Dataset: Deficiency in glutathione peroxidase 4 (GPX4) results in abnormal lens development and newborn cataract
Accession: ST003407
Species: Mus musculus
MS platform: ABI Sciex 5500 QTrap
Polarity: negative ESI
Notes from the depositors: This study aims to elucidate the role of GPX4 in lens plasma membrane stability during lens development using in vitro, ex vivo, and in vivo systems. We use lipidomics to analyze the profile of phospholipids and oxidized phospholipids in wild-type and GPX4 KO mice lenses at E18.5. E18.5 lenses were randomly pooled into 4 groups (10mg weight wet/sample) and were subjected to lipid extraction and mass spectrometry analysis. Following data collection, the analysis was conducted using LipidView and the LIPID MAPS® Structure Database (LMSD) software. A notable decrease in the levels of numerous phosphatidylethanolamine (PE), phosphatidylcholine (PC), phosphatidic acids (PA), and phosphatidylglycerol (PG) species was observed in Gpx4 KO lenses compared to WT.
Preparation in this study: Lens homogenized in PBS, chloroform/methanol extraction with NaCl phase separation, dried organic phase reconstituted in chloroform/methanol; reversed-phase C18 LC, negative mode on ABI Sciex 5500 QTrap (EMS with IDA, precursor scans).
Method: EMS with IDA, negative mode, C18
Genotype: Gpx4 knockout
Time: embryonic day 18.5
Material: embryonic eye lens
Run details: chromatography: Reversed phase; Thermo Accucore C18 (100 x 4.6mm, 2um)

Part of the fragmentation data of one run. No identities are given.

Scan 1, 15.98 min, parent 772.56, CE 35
mz:772.40; h:1000 | mz:308.66; h:806 | mz:280.60; h:722 | mz:752.53; h:528 | mz:282.66; h:157 | mz:402.30; h:148 | mz:406.47; h:139 | mz:588.58; h:139 | mz:362.64; h:130 | mz:429.32; h:130

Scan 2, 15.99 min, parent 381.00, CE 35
mz:360.46; h:1000 | mz:340.54; h:959 | mz:300.46; h:712 | mz:320.46; h:638 | mz:316.50; h:350 | mz:362.35; h:222 | mz:216.48; h:218 | mz:252.37; h:165 | mz:334.56; h:132 | mz:276.23; h:128

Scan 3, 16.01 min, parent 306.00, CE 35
mz:199.53; h:1000 | mz:285.44; h:523 | mz:245.45; h:517 | mz:265.41; h:401 | mz:225.23; h:232 | mz:197.35; h:209 | mz:198.55; h:186 | mz:221.50; h:186 | mz:181.16; h:180 | mz:161.22; h:163

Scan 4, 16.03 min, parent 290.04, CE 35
mz:249.45; h:1000 | mz:269.43; h:710 | mz:229.38; h:574 | mz:205.23; h:503 | mz:221.32; h:342 | mz:159.41; h:290 | mz:241.36; h:265 | mz:198.33; h:252 | mz:243.43; h:252 | mz:155.19; h:226

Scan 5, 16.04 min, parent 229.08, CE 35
mz:188.38; h:1000 | mz:208.32; h:1000 | mz:180.31; h:573 | mz:142.32; h:365 | mz:181.18; h:271 | mz:201.45; h:271 | mz:144.01; h:261 | mz:164.31; h:198 | mz:166.66; h:188 | mz:184.24; h:188

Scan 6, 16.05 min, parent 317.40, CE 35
mz:317.40; h:1000 | mz:232.38; h:524 | mz:297.29; h:403 | mz:256.40; h:379 | mz:275.32; h:285 | mz:228.40; h:269 | mz:274.25; h:199 | mz:276.42; h:169 | mz:212.41; h:161 | mz:268.85; h:140

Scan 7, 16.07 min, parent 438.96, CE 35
mz:418.43; h:1000 | mz:358.44; h:891 | mz:378.39; h:772 | mz:314.45; h:684 | mz:338.38; h:660 | mz:398.41; h:617 | mz:318.39; h:435 | mz:334.38; h:319 | mz:332.51; h:267 | mz:310.50; h:239

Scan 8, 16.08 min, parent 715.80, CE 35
mz:409.65; h:1000 | mz:386.56; h:905 | mz:716.14; h:785 | mz:575.68; h:595 | mz:426.89; h:524 | mz:441.48; h:524 | mz:495.50; h:524 | mz:479.36; h:500 | mz:655.50; h:500 | mz:391.38; h:476

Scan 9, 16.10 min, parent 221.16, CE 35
mz:154.32; h:1000 | mz:180.33; h:616 | mz:200.31; h:471 | mz:192.36; h:374 | mz:172.35; h:310 | mz:132.29; h:290 | mz:136.33; h:274 | mz:176.39; h:252 | mz:160.20; h:207 | mz:156.32; h:181

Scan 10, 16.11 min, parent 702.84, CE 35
mz:702.66; h:1000 | mz:538.46; h:602 | mz:542.53; h:583 | mz:416.46; h:553 | mz:516.59; h:515 | mz:622.52; h:515 | mz:662.54; h:447 | mz:318.32; h:427 | mz:602.66; h:417 | mz:512.14; h:408

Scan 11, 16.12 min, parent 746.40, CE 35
mz:254.44; h:1000 | mz:507.87; h:481 | mz:746.18; h:394 | mz:282.60; h:298 | mz:541.43; h:289 | mz:458.40; h:260 | mz:362.46; h:231 | mz:746.56; h:173 | mz:488.40; h:154 | mz:324.34; h:144

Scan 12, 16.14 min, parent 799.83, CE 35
mz:575.63; h:1000 | mz:779.74; h:650 | mz:699.66; h:562 | mz:367.29; h:487 | mz:479.52; h:475 | mz:448.69; h:437 | mz:739.64; h:425 | mz:522.36; h:412 | mz:447.37; h:337 | mz:719.48; h:325

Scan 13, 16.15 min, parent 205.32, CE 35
mz:184.36; h:1000 | mz:164.27; h:676 | mz:120.26; h:438 | mz:140.26; h:305 | mz:116.35; h:229 | mz:132.16; h:152 | mz:136.32; h:152 | mz:144.34; h:152 | mz:176.21; h:143 | mz:121.14; h:38

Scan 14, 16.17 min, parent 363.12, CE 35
mz:322.43; h:1000 | mz:302.34; h:773 | mz:342.41; h:733 | mz:316.46; h:293 | mz:282.26; h:198 | mz:274.34; h:183 | mz:238.31; h:161 | mz:258.29; h:81 | mz:208.32; h:77 | mz:363.47; h:73

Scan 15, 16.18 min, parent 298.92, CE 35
mz:196.37; h:1000 | mz:238.43; h:959 | mz:154.33; h:372 | mz:278.32; h:87 | mz:210.11; h:42 | mz:239.58; h:31 | mz:140.37; h:21

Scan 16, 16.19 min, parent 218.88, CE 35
mz:172.40; h:1000 | mz:198.28; h:158 | mz:156.35; h:92 | mz:170.29; h:60 | mz:171.58; h:60 | mz:154.28; h:47 | mz:178.37; h:43 | mz:155.06; h:25

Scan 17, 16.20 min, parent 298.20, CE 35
mz:298.39; h:1000 | mz:193.56; h:955 | mz:237.54; h:818 | mz:238.44; h:591 | mz:257.50; h:364 | mz:227.61; h:273 | mz:123.54; h:91

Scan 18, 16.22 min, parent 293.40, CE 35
mz:192.48; h:1000 | mz:235.47; h:526 | mz:248.69; h:525 | mz:220.52; h:413 | mz:293.44; h:246 | mz:191.50; h:174 | mz:272.49; h:95 | mz:273.49; h:83 | mz:232.35; h:81 | mz:135.46; h:64

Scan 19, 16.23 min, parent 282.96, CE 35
mz:262.44; h:1000 | mz:222.33; h:817 | mz:194.28; h:734 | mz:242.38; h:652 | mz:178.41; h:597 | mz:158.39; h:560 | mz:198.23; h:431 | mz:214.41; h:376 | mz:264.83; h:376 | mz:174.37; h:303

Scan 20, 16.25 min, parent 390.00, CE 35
mz:329.51; h:1000 | mz:349.50; h:899 | mz:369.45; h:861 | mz:309.46; h:435 | mz:301.54; h:334 | mz:343.39; h:265 | mz:303.38; h:236 | mz:281.41; h:222 | mz:321.35; h:222 | mz:241.29; h:216

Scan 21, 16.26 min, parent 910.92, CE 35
mz:436.48; h:1000 | mz:486.49; h:976 | mz:910.70; h:829 | mz:890.77; h:732 | mz:770.56; h:683 | mz:380.37; h:659 | mz:334.42; h:634 | mz:348.64; h:634 | mz:646.64; h:610 | mz:726.80; h:610

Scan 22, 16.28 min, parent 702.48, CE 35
mz:702.53; h:1000 | mz:364.55; h:584 | mz:558.39; h:544 | mz:442.48; h:485 | mz:528.46; h:475 | mz:642.72; h:426 | mz:379.48; h:416 | mz:478.49; h:406 | mz:518.52; h:406 | mz:622.46; h:406

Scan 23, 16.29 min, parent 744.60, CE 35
mz:744.55; h:1000 | mz:280.61; h:551 | mz:479.75; h:542 | mz:724.77; h:421 | mz:254.64; h:411 | mz:282.84; h:308 | mz:500.51; h:299 | mz:418.47; h:271 | mz:374.35; h:206 | mz:704.70; h:159

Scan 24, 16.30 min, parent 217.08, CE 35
mz:156.42; h:1000 | mz:196.35; h:522 | mz:196.91; h:380 | mz:110.29; h:293 | mz:152.40; h:282 | mz:170.52; h:228 | mz:176.42; h:174 | mz:136.40; h:152 | mz:166.13; h:130 | mz:177.19; h:120

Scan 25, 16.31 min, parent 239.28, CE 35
mz:194.59; h:1000 | mz:154.23; h:922 | mz:196.38; h:448 | mz:198.47; h:380 | mz:218.19; h:217 | mz:170.28; h:176 | mz:190.32; h:172 | mz:178.44; h:136 | mz:210.46; h:122 | mz:222.36; h:109

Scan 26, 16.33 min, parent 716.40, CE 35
mz:716.20; h:1000 | mz:254.65; h:287 | mz:676.08; h:282 | mz:280.49; h:144 | mz:387.83; h:139 | mz:318.48; h:121 | mz:510.40; h:117 | mz:374.32; h:112 | mz:408.60; h:108 | mz:570.54; h:108

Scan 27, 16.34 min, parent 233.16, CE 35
mz:186.36; h:1000 | mz:212.31; h:768 | mz:204.33; h:537 | mz:188.39; h:370 | mz:120.72; h:333 | mz:192.28; h:333 | mz:166.33; h:306 | mz:214.21; h:268 | mz:124.54; h:185 | mz:148.34; h:148

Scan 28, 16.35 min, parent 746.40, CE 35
mz:254.49; h:1000 | mz:348.70; h:818 | mz:746.12; h:757 | mz:582.47; h:727 | mz:626.66; h:727 | mz:746.65; h:576 | mz:726.54; h:455 | mz:360.42; h:424 | mz:362.32; h:424 | mz:458.32; h:424

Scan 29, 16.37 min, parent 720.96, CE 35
mz:720.60; h:1000 | mz:680.61; h:448 | mz:700.63; h:382 | mz:640.60; h:321 | mz:416.54; h:315 | mz:448.40; h:291 | mz:516.54; h:285 | mz:336.35; h:242 | mz:446.38; h:236 | mz:512.52; h:230

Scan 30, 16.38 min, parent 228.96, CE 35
mz:208.42; h:1000 | mz:188.39; h:513 | mz:164.29; h:292 | mz:160.38; h:279 | mz:184.21; h:266 | mz:180.03; h:253 | mz:210.05; h:253 | mz:185.27; h:234 | mz:168.56; h:221 | mz:144.36; h:214

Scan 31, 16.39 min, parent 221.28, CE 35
mz:154.23; h:1000 | mz:192.38; h:884 | mz:176.53; h:638 | mz:180.39; h:609 | mz:136.37; h:464 | mz:160.23; h:464 | mz:184.35; h:435 | mz:181.27; h:406 | mz:148.94; h:276 | mz:221.68; h:261

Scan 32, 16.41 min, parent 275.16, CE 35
mz:254.34; h:1000 | mz:214.43; h:652 | mz:170.39; h:553 | mz:232.36; h:477 | mz:234.35; h:280 | mz:226.47; h:261 | mz:186.58; h:227 | mz:230.37; h:197 | mz:206.16; h:163 | mz:146.29; h:133

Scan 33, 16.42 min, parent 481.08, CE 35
mz:420.41; h:1000 | mz:356.44; h:563 | mz:400.36; h:521 | mz:360.45; h:446 | mz:440.35; h:396 | mz:316.51; h:379 | mz:336.33; h:346 | mz:380.40; h:342 | mz:332.43; h:325 | mz:460.45; h:308

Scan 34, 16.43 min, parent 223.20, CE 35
mz:182.25; h:1000 | mz:116.36; h:682 | mz:202.42; h:673 | mz:158.40; h:467 | mz:178.33; h:355 | mz:174.44; h:271 | mz:154.88; h:262 | mz:164.52; h:196 | mz:194.40; h:196 | mz:118.17; h:140

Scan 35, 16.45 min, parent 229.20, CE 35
mz:208.31; h:1000 | mz:188.38; h:535 | mz:180.39; h:486 | mz:160.31; h:444 | mz:210.37; h:282 | mz:200.32; h:218 | mz:108.47; h:113 | mz:144.45; h:113 | mz:184.32; h:106 | mz:166.54; h:70

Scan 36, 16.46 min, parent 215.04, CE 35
mz:156.36; h:1000 | mz:154.20; h:872 | mz:155.45; h:205 | mz:196.82; h:205 | mz:157.35; h:162 | mz:194.28; h:162 | mz:136.48; h:120

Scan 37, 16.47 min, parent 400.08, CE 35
mz:379.38; h:1000 | mz:339.39; h:882 | mz:319.43; h:677 | mz:142.17; h:520 | mz:359.39; h:488 | mz:299.41; h:480 | mz:311.51; h:425 | mz:331.31; h:268 | mz:161.87; h:236 | mz:162.98; h:236

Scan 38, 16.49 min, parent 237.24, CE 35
mz:216.45; h:1000 | mz:152.40; h:369 | mz:196.37; h:272 | mz:192.47; h:211 | mz:132.36; h:198 | mz:176.27; h:168 | mz:208.42; h:112 | mz:174.24; h:74 | mz:172.33; h:69 | mz:170.10; h:66

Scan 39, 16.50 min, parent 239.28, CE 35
mz:154.34; h:1000 | mz:194.39; h:1000 | mz:198.42; h:341 | mz:196.18; h:335 | mz:190.38; h:263 | mz:178.26; h:235 | mz:108.24; h:201 | mz:196.81; h:201 | mz:170.39; h:179 | mz:162.42; h:89

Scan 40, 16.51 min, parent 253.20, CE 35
mz:232.34; h:1000 | mz:204.25; h:883 | mz:208.69; h:613 | mz:212.55; h:504 | mz:197.04; h:285 | mz:162.56; h:233 | mz:192.54; h:226 | mz:168.48; h:190 | mz:166.28; h:183 | mz:188.22; h:161

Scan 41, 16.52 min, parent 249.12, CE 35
mz:228.27; h:1000 | mz:208.44; h:476 | mz:204.46; h:467 | mz:164.43; h:400 | mz:112.38; h:391 | mz:188.28; h:248 | mz:132.33; h:229 | mz:249.24; h:181 | mz:182.05; h:152 | mz:154.38; h:133

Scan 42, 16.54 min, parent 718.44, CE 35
mz:254.54; h:1000 | mz:718.43; h:497 | mz:569.85; h:166 | mz:494.62; h:149 | mz:618.47; h:149 | mz:558.54; h:133 | mz:598.80; h:133 | mz:354.34; h:121 | mz:554.39; h:116 | mz:492.72; h:99

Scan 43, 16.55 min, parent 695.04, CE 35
mz:402.51; h:1000 | mz:634.71; h:835 | mz:674.59; h:788 | mz:530.64; h:647 | mz:474.52; h:612 | mz:654.61; h:564 | mz:322.33; h:518 | mz:450.44; h:494 | mz:504.39; h:494 | mz:554.53; h:494

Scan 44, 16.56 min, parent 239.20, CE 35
mz:194.55; h:1000 | mz:154.18; h:654 | mz:196.38; h:362 | mz:218.36; h:351 | mz:178.79; h:200 | mz:170.42; h:195 | mz:190.26; h:195 | mz:197.76; h:146 | mz:150.44; h:97 | mz:210.48; h:65

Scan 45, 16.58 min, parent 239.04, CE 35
mz:194.47; h:1000 | mz:154.32; h:681 | mz:196.22; h:494 | mz:198.35; h:338 | mz:170.28; h:289 | mz:178.32; h:236 | mz:218.45; h:205 | mz:210.60; h:194 | mz:166.42; h:156 | mz:190.41; h:95

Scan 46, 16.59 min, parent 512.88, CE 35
mz:512.50; h:1000 | mz:412.43; h:518 | mz:452.36; h:454 | mz:348.44; h:430 | mz:472.47; h:418 | mz:328.32; h:394 | mz:432.40; h:390 | mz:368.39; h:374 | mz:344.44; h:265 | mz:346.53; h:265

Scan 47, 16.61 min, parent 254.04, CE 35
mz:137.20; h:1000 | mz:185.80; h:885 | mz:213.37; h:701 | mz:207.50; h:529 | mz:166.20; h:483 | mz:108.33; h:460 | mz:205.35; h:425 | mz:155.35; h:391 | mz:193.34; h:379 | mz:149.28; h:368

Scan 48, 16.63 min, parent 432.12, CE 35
mz:391.49; h:1000 | mz:411.37; h:872 | mz:351.38; h:773 | mz:371.49; h:707 | mz:331.34; h:595 | mz:307.31; h:455 | mz:311.28; h:372 | mz:301.55; h:322 | mz:323.55; h:297 | mz:403.31; h:294

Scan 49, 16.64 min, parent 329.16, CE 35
mz:308.42; h:1000 | mz:288.26; h:502 | mz:282.71; h:462 | mz:268.37; h:402 | mz:236.11; h:237 | mz:248.40; h:229 | mz:224.52; h:213 | mz:180.33; h:193 | mz:228.25; h:189 | mz:174.44; h:185

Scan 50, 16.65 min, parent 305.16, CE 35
mz:198.41; h:1000 | mz:264.40; h:850 | mz:284.41; h:840 | mz:244.22; h:737 | mz:220.33; h:512 | mz:216.38; h:507 | mz:156.25; h:390 | mz:154.43; h:329 | mz:180.26; h:291 | mz:200.57; h:249

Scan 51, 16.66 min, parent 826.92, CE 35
mz:826.62; h:1000 | mz:622.79; h:360 | mz:512.43; h:337 | mz:430.32; h:314 | mz:544.44; h:314 | mz:480.36; h:279 | mz:334.33; h:267 | mz:706.47; h:256 | mz:786.74; h:256 | mz:582.61; h:244

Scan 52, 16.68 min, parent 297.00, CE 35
mz:256.42; h:1000 | mz:276.40; h:982 | mz:132.18; h:421 | mz:236.32; h:411 | mz:192.50; h:336 | mz:248.41; h:318 | mz:234.98; h:309 | mz:152.28; h:290 | mz:176.52; h:252 | mz:164.19; h:243

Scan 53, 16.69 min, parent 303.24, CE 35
mz:196.35; h:1000 | mz:154.30; h:481 | mz:238.44; h:304 | mz:256.53; h:197 | mz:282.29; h:77 | mz:197.25; h:60 | mz:234.26; h:51 | mz:214.46; h:50 | mz:194.64; h:43 | mz:262.54; h:43

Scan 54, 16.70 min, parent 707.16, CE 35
mz:380.48; h:1000 | mz:462.43; h:969 | mz:354.38; h:938 | mz:302.53; h:875 | mz:420.47; h:813 | mz:352.53; h:782 | mz:442.48; h:782 | mz:686.72; h:782 | mz:422.52; h:719 | mz:456.34; h:719

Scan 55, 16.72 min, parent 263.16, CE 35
mz:242.47; h:1000 | mz:222.39; h:858 | mz:194.39; h:397 | mz:202.38; h:289 | mz:178.32; h:206 | mz:218.41; h:201 | mz:154.14; h:172 | mz:214.33; h:157 | mz:134.48; h:137 | mz:138.26; h:137

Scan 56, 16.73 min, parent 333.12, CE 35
mz:312.51; h:1000 | mz:272.40; h:362 | mz:292.49; h:268 | mz:208.33; h:224 | mz:228.37; h:190 | mz:248.37; h:156 | mz:304.43; h:152 | mz:252.33; h:150 | mz:204.38; h:128 | mz:264.41; h:124

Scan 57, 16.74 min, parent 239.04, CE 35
mz:194.45; h:1000 | mz:198.44; h:636 | mz:154.31; h:567 | mz:196.50; h:387 | mz:195.24; h:378 | mz:218.38; h:341 | mz:178.38; h:244 | mz:170.29; h:217 | mz:222.66; h:171 | mz:190.54; h:111

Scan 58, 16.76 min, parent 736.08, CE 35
mz:735.68; h:1000 | mz:461.52; h:516 | mz:411.17; h:469 | mz:535.44; h:312 | mz:397.50; h:281 | mz:715.94; h:266 | mz:399.59; h:219 | mz:384.41; h:188 | mz:451.39; h:156 | mz:551.58; h:156

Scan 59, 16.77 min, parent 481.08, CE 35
mz:460.44; h:1000 | mz:400.48; h:988 | mz:314.31; h:845 | mz:360.55; h:794 | mz:440.40; h:600 | mz:420.37; h:560 | mz:340.47; h:497 | mz:316.41; h:434 | mz:380.44; h:411 | mz:396.40; h:406

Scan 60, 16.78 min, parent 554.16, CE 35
mz:473.39; h:1000 | mz:369.42; h:971 | mz:329.42; h:956 | mz:513.57; h:826 | mz:327.47; h:782 | mz:493.46; h:768 | mz:533.51; h:565 | mz:405.63; h:478 | mz:349.57; h:464 | mz:323.28; h:391

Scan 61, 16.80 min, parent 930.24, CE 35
mz:645.35; h:1000 | mz:531.50; h:492 | mz:733.66; h:448 | mz:470.50; h:418 | mz:540.87; h:403 | mz:600.70; h:403 | mz:685.53; h:403 | mz:654.90; h:388 | mz:572.52; h:358 | mz:328.29; h:328

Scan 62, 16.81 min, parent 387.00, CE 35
mz:238.48; h:1000 | mz:280.39; h:901 | mz:340.63; h:542 | mz:366.37; h:198 | mz:196.38; h:163 | mz:318.47; h:119 | mz:326.43; h:116 | mz:346.37; h:107 | mz:282.53; h:75 | mz:242.37; h:58

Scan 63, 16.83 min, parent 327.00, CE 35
mz:306.38; h:1000 | mz:242.44; h:471 | mz:266.30; h:299 | mz:286.39; h:214 | mz:246.53; h:193 | mz:278.39; h:151 | mz:308.54; h:151 | mz:262.29; h:148 | mz:238.37; h:103 | mz:226.37; h:100

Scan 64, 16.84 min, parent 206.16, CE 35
mz:185.26; h:1000 | mz:157.20; h:326 | mz:175.52; h:286 | mz:165.02; h:82

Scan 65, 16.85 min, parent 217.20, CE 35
mz:156.29; h:1000 | mz:196.34; h:588 | mz:176.39; h:412 | mz:152.31; h:159 | mz:198.48; h:130 | mz:200.09; h:105 | mz:132.36; h:97 | mz:148.37; h:88 | mz:170.50; h:84 | mz:172.63; h:71

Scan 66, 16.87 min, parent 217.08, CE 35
mz:156.18; h:1000 | mz:196.41; h:557 | mz:170.61; h:466 | mz:176.28; h:443 | mz:152.24; h:205 | mz:198.24; h:205 | mz:132.34; h:125 | mz:166.44; h:114 | mz:172.47; h:114 | mz:168.31; h:102

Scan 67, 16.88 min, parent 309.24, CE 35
mz:204.31; h:1000 | mz:208.59; h:632 | mz:288.24; h:560 | mz:268.42; h:455 | mz:228.32; h:254 | mz:224.33; h:225 | mz:248.34; h:187 | mz:240.26; h:182 | mz:220.51; h:167 | mz:244.22; h:163

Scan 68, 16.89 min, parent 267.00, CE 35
mz:226.49; h:1000 | mz:246.44; h:838 | mz:206.72; h:639 | mz:162.13; h:535 | mz:206.28; h:465 | mz:182.55; h:454 | mz:198.44; h:419 | mz:218.44; h:314 | mz:238.43; h:314 | mz:202.26; h:279

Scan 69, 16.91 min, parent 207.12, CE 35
mz:178.46; h:1000 | mz:186.34; h:903 | mz:162.31; h:877 | mz:140.66; h:671 | mz:207.19; h:630 | mz:166.12; h:603 | mz:142.32; h:356 | mz:136.29; h:342 | mz:145.96; h:192 | mz:134.38; h:164

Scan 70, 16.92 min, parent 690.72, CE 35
mz:690.62; h:1000 | mz:506.51; h:567 | mz:510.70; h:557 | mz:630.60; h:557 | mz:426.36; h:526 | mz:590.60; h:516 | mz:370.55; h:474 | mz:358.37; h:443 | mz:462.43; h:443 | mz:486.40; h:443

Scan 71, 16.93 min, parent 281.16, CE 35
mz:220.49; h:1000 | mz:260.43; h:483 | mz:240.45; h:361 | mz:176.31; h:134 | mz:148.27; h:122 | mz:232.18; h:122 | mz:146.40; h:101 | mz:252.39; h:84 | mz:114.48; h:76 | mz:186.43; h:76

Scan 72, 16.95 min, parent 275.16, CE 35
mz:232.26; h:1000 | mz:254.35; h:654 | mz:234.33; h:441 | mz:214.43; h:430 | mz:170.46; h:161 | mz:230.57; h:140 | mz:186.58; h:133 | mz:206.35; h:126 | mz:120.34; h:101 | mz:190.25; h:101

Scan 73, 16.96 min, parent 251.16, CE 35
mz:178.50; h:1000 | mz:222.44; h:708 | mz:230.44; h:315 | mz:210.35; h:274 | mz:190.85; h:191 | mz:146.23; h:184 | mz:162.23; h:146 | mz:202.56; h:135 | mz:166.36; h:101 | mz:190.23; h:94

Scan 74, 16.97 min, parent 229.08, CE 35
mz:208.38; h:1000 | mz:188.40; h:616 | mz:180.46; h:519 | mz:166.52; h:485 | mz:168.37; h:247 | mz:182.36; h:204 | mz:189.13; h:204 | mz:160.30; h:189 | mz:116.32; h:170 | mz:164.46; h:141

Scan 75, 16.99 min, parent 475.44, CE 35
mz:382.56; h:1000 | mz:307.18; h:816 | mz:213.36; h:554 | mz:430.37; h:538 | mz:454.48; h:538 | mz:310.47; h:508 | mz:330.47; h:477 | mz:428.50; h:462 | mz:455.53; h:462 | mz:308.48; h:431

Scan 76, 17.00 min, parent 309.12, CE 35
mz:204.42; h:1000 | mz:288.36; h:431 | mz:224.35; h:418 | mz:248.46; h:229 | mz:240.27; h:216 | mz:208.73; h:211 | mz:205.23; h:179 | mz:242.39; h:161 | mz:268.49; h:124 | mz:244.35; h:119

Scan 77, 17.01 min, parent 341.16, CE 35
mz:294.37; h:1000 | mz:320.42; h:913 | mz:300.42; h:883 | mz:216.34; h:876 | mz:238.39; h:549 | mz:236.49; h:543 | mz:158.42; h:309 | mz:208.46; h:309 | mz:280.53; h:284 | mz:250.43; h:253

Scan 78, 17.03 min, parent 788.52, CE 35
mz:418.63; h:1000 | mz:436.64; h:741 | mz:701.17; h:436 | mz:416.65; h:255 | mz:282.55; h:202 | mz:434.65; h:128 | mz:417.83; h:76 | mz:788.17; h:58 | mz:152.29; h:43 | mz:281.52; h:25

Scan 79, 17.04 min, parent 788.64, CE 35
mz:436.66; h:1000 | mz:418.68; h:982 | mz:701.15; h:372 | mz:282.60; h:323 | mz:152.32; h:203 | mz:416.63; h:152 | mz:280.67; h:98 | mz:434.88; h:61 | mz:417.73; h:43 | mz:281.77; h:39

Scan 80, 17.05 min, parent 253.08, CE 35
mz:232.33; h:1000 | mz:192.34; h:753 | mz:212.48; h:720 | mz:204.34; h:688 | mz:144.42; h:682 | mz:148.35; h:617 | mz:168.36; h:519 | mz:208.44; h:474 | mz:124.19; h:383 | mz:206.59; h:370

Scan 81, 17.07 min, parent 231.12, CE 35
mz:210.33; h:1000 | mz:190.46; h:905 | mz:124.36; h:362 | mz:182.34; h:345 | mz:146.30; h:198 | mz:144.68; h:147 | mz:112.32; h:138 | mz:184.22; h:138 | mz:148.56; h:129 | mz:166.77; h:121

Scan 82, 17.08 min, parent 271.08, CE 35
mz:186.46; h:1000 | mz:166.43; h:898 | mz:230.27; h:695 | mz:188.28; h:559 | mz:142.34; h:475 | mz:250.55; h:424 | mz:146.04; h:407 | mz:182.42; h:390 | mz:162.37; h:373 | mz:206.24; h:373

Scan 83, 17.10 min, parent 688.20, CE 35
mz:668.29; h:1000 | mz:403.54; h:713 | mz:687.98; h:556 | mz:306.52; h:417 | mz:378.42; h:333 | mz:331.30; h:324 | mz:647.64; h:278 | mz:419.33; h:259 | mz:450.39; h:241 | mz:367.38; h:222

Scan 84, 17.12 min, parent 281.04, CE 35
mz:234.28; h:1000 | mz:238.41; h:397 | mz:260.28; h:147 | mz:240.39; h:122 | mz:196.40; h:78 | mz:176.37; h:69 | mz:236.40; h:69 | mz:262.38; h:67 | mz:218.38; h:60 | mz:252.46; h:60

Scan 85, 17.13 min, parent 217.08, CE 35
mz:156.24; h:1000 | mz:112.31; h:388 | mz:196.33; h:349 | mz:170.88; h:163 | mz:178.40; h:163 | mz:152.15; h:147 | mz:132.37; h:109 | mz:154.30; h:109 | mz:198.55; h:93 | mz:196.88; h:85

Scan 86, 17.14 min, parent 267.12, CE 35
mz:206.39; h:1000 | mz:246.30; h:582 | mz:200.37; h:491 | mz:226.37; h:473 | mz:204.02; h:418 | mz:162.26; h:409 | mz:198.46; h:364 | mz:182.31; h:346 | mz:220.40; h:346 | mz:202.33; h:273

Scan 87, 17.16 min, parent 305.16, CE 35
mz:266.19; h:1000 | mz:284.21; h:732 | mz:220.31; h:565 | mz:176.10; h:519 | mz:264.28; h:417 | mz:240.45; h:408 | mz:244.36; h:389 | mz:236.15; h:352 | mz:233.21; h:185 | mz:199.20; h:167

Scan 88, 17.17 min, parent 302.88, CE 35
mz:282.25; h:1000 | mz:238.33; h:391 | mz:198.40; h:346 | mz:154.31; h:319 | mz:196.44; h:191 | mz:264.12; h:186 | mz:170.43; h:175 | mz:242.35; h:141 | mz:240.25; h:130 | mz:174.25; h:80

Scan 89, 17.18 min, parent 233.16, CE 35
mz:192.30; h:1000 | mz:214.27; h:530 | mz:212.47; h:504 | mz:164.38; h:487 | mz:128.19; h:342 | mz:150.39; h:299 | mz:104.26; h:274 | mz:233.41; h:274 | mz:184.31; h:256 | mz:186.34; h:231

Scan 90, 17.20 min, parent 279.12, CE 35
mz:236.39; h:1000 | mz:258.29; h:498 | mz:238.30; h:419 | mz:150.67; h:241 | mz:130.30; h:232 | mz:232.46; h:207 | mz:237.48; h:192 | mz:260.23; h:163 | mz:190.56; h:148 | mz:174.58; h:128

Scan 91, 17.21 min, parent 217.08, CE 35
mz:156.31; h:1000 | mz:132.31; h:497 | mz:152.45; h:396 | mz:196.35; h:373 | mz:158.54; h:343 | mz:198.57; h:343 | mz:217.13; h:343 | mz:112.24; h:319 | mz:172.53; h:284 | mz:154.39; h:213

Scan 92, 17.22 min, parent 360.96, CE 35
mz:320.39; h:1000 | mz:340.47; h:596 | mz:322.26; h:239 | mz:316.52; h:174 | mz:192.64; h:165 | mz:342.37; h:142 | mz:300.54; h:136 | mz:236.35; h:130 | mz:314.43; h:130 | mz:294.41; h:109

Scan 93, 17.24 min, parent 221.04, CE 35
mz:156.30; h:1000 | mz:200.19; h:582 | mz:174.38; h:570 | mz:202.18; h:378 | mz:154.18; h:343 | mz:159.38; h:285 | mz:158.28; h:256 | mz:192.40; h:204 | mz:176.43; h:186 | mz:180.29; h:163

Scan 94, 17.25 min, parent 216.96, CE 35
mz:156.31; h:1000 | mz:196.34; h:300 | mz:189.43; h:288 | mz:132.34; h:282 | mz:178.31; h:268 | mz:198.46; h:216 | mz:188.57; h:156 | mz:148.41; h:141 | mz:134.16; h:130 | mz:154.14; h:118

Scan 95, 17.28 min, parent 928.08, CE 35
mz:928.45; h:1000 | mz:827.16; h:968 | mz:320.58; h:516 | mz:476.57; h:323 | mz:655.51; h:290 | mz:843.90; h:226 | mz:697.87; h:194 | mz:495.38; h:161 | mz:321.38; h:129 | mz:464.30; h:129

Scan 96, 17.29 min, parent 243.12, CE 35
mz:174.34; h:1000 | mz:222.50; h:657 | mz:194.60; h:423 | mz:130.24; h:333 | mz:198.76; h:333 | mz:202.45; h:297 | mz:178.30; h:225 | mz:144.25; h:198 | mz:134.45; h:171 | mz:180.59; h:162

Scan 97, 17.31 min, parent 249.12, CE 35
mz:180.22; h:1000 | mz:156.40; h:769 | mz:228.42; h:769 | mz:249.42; h:615 | mz:184.24; h:539 | mz:200.09; h:539 | mz:140.49; h:461 | mz:164.19; h:461 | mz:208.39; h:461

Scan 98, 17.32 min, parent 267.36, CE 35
mz:182.42; h:1000 | mz:202.41; h:933 | mz:226.44; h:600 | mz:206.32; h:500 | mz:247.28; h:467 | mz:238.34; h:433 | mz:248.67; h:433 | mz:154.52; h:367 | mz:178.32; h:333 | mz:166.68; h:300

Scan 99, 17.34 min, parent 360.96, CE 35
mz:340.46; h:1000 | mz:300.43; h:663 | mz:320.35; h:600 | mz:276.38; h:281 | mz:272.37; h:256 | mz:316.37; h:256 | mz:256.52; h:239 | mz:298.00; h:231 | mz:216.47; h:228 | mz:342.50; h:203

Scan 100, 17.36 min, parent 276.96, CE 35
mz:192.41; h:1000 | mz:256.23; h:306 | mz:212.37; h:282 | mz:236.48; h:259 | mz:164.36; h:169 | mz:172.37; h:169 | mz:178.85; h:137 | mz:132.19; h:118 | mz:258.10; h:118 | mz:128.70; h:94
